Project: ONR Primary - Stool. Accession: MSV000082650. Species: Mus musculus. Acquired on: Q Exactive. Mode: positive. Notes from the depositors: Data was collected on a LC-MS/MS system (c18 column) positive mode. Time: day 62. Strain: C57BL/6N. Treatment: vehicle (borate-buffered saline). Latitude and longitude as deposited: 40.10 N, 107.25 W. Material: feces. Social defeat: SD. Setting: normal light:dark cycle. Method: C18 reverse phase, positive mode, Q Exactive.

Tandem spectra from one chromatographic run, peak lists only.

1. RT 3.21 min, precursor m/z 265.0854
{"peak_list": {"247.0755": 100, "265.0818": 52, "237.0914": 12, "89.0751": 5}}

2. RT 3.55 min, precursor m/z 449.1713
{"peak_list": {"449.1712": 100, "319.1086": 14, "343.2619": 4, "309.7737": 3}}

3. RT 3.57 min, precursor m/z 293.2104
{"peak_list": {"293.2084": 100, "275.2003": 65, "123.0804": 60, "81.0700": 46, "109.0647": 36, "95.0856": 35, "105.0700": 30, "151.1117": 28, "133.1012": 27, "119.0855": 27}}

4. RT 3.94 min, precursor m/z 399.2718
{"peak_list": {"399.2765": 100, "72.0812": 10, "337.2722": 9, "337.8752": 6, "121.8574": 6, "70.0656": 6, "278.7658": 5, "81.0704": 5, "124.0844": 5, "349.3393": 5}}

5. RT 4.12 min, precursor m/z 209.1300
{"peak_list": {"209.1326": 100, "167.0854": 11, "81.0703": 10, "194.1086": 9, "149.0601": 8, "149.1330": 6, "107.0847": 6, "93.0699": 6, "136.9829": 5, "88.9441": 5}}

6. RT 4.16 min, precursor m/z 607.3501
{"peak_list": {"180.1020": 100, "303.1695": 32, "124.0756": 11, "358.1893": 10, "164.0707": 4}}

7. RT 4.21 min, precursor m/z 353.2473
{"peak_list": {"335.2362": 100, "157.1015": 45, "159.1173": 41, "197.1320": 37, "145.1012": 35, "317.2253": 32, "211.1485": 31, "93.0700": 30, "271.1688": 30, "311.1997": 29}}

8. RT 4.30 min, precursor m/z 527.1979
{"peak_list": {"411.2203": 100, "429.2303": 97, "447.2408": 72, "527.1993": 62, "393.2102": 51, "331.0804": 21, "465.2559": 10, "55.9367": 5}}

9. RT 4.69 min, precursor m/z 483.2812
{"peak_list": {"483.2870": 100, "438.2620": 28, "284.1256": 21, "413.2063": 7, "219.0882": 6, "150.0522": 5, "75.0267": 5, "152.0574": 4, "56.9284": 4}}

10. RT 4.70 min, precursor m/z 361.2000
{"peak_list": {"361.1986": 100, "137.0601": 10, "177.0901": 7, "297.1655": 6, "342.3140": 5, "341.1487": 5, "123.0609": 4, "83.8990": 4}}

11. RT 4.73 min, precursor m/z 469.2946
{"peak_list": {"161.1325": 100, "173.1325": 86, "159.1167": 84, "187.1481": 81, "145.1012": 76, "185.1327": 67, "119.0855": 64, "469.2914": 59, "147.1168": 56, "133.1010": 51}}

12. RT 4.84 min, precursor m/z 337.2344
{"peak_list": {"337.2329": 100, "319.2221": 30, "209.1320": 12, "293.2242": 3, "95.0852": 2, "110.1045": 1}}

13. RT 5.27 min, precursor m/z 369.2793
{"peak_list": {"369.2752": 100, "159.1169": 29, "161.1325": 19, "147.1168": 15, "81.0701": 15, "115.0754": 14, "213.1640": 12, "199.1481": 12, "173.1324": 12, "119.0855": 11}}

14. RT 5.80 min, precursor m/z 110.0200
{"peak_list": {"87.0041": 100, "96.0094": 16, "67.0546": 15, "72.9374": 12, "77.9990": 8, "90.9479": 5, "81.0700": 4}}

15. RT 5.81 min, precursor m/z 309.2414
{"peak_list": {"277.2160": 100, "121.1014": 58, "309.2399": 51, "81.0703": 47, "135.1173": 45, "93.0699": 36, "83.0857": 33, "107.0852": 32, "151.1120": 16, "95.0857": 16}}

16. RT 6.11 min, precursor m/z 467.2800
{"peak_list": {"155.0105": 100, "98.9841": 49, "81.0702": 12, "173.0219": 10, "304.7454": 8, "138.8772": 8, "200.2581": 7, "262.9815": 7}}

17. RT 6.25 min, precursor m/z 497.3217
{"peak_list": {"497.3198": 100, "184.0735": 49, "104.1071": 31, "420.4568": 8, "170.0519": 8, "392.0549": 7, "96.0748": 7, "54.9816": 5}}

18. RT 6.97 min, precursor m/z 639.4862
{"peak_list": {"339.2206": 100, "357.2316": 65, "321.2103": 33, "358.2353": 5, "584.0931": 4, "174.0922": 4, "604.8352": 4, "303.6835": 4, "52.0383": 3, "57.0253": 3}}

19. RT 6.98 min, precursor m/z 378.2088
{"peak_list": {"337.1826": 100, "355.1926": 48, "335.1664": 39, "338.1830": 4, "333.1516": 4, "353.1801": 4}}

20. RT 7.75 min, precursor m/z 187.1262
{"peak_list": {"112.9999": 100, "88.0218": 31, "187.1255": 12, "137.9318": 6, "102.0311": 5}}

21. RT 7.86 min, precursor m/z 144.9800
{"peak_list": {"121.9661": 100, "62.9294": 16, "103.9556": 13, "144.9821": 3}}

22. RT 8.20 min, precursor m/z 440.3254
{"peak_list": {"440.3257": 100, "158.0344": 22, "305.2802": 12, "316.7069": 2, "265.7661": 2, "68.8898": 2, "177.9081": 2, "71.9663": 2}}

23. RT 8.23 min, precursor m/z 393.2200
{"peak_list": {"329.1777": 100, "347.1879": 45, "309.1519": 29, "311.1677": 13, "327.1614": 12, "307.1332": 7, "330.1814": 7, "183.8172": 6, "253.1343": 6, "102.8797": 5}}

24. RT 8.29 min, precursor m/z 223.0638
{"peak_list": {"91.9120": 100, "123.9417": 64, "80.8679": 58, "95.9331": 54, "64.0341": 50}}

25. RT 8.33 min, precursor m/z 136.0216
{"peak_list": {"136.0216": 100, "109.0760": 5, "94.8995": 3, "107.0852": 3}}

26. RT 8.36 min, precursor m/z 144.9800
{"peak_list": {"121.9662": 100, "62.9295": 18, "103.9556": 14, "144.9822": 4}}

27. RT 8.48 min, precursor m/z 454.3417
{"peak_list": {"454.3417": 100, "172.0496": 21, "305.2794": 13, "189.9116": 4, "245.7210": 4, "197.0964": 3, "179.8979": 3, "109.9434": 3, "120.9894": 3, "64.9776": 3}}

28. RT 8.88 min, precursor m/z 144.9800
{"peak_list": {"121.9662": 100, "62.9295": 18, "103.9556": 14, "144.9822": 4}}

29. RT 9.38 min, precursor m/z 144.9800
{"peak_list": {"121.9662": 100, "62.9295": 17, "103.9556": 15}}

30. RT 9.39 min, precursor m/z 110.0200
{"peak_list": {"87.0044": 100}}

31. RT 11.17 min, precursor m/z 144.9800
{"peak_list": {"121.9662": 100, "62.9294": 21, "103.9554": 10, "120.9654": 3}}

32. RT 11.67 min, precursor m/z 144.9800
{"peak_list": {"121.9661": 100, "62.9294": 23, "103.9554": 11}}

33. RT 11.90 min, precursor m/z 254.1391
{"peak_list": {"254.1400": 100, "231.8994": 42, "220.8839": 33, "208.8833": 27, "172.0868": 15, "213.1144": 12, "117.9592": 11, "113.9633": 10, "250.0971": 8, "252.1977": 8}}
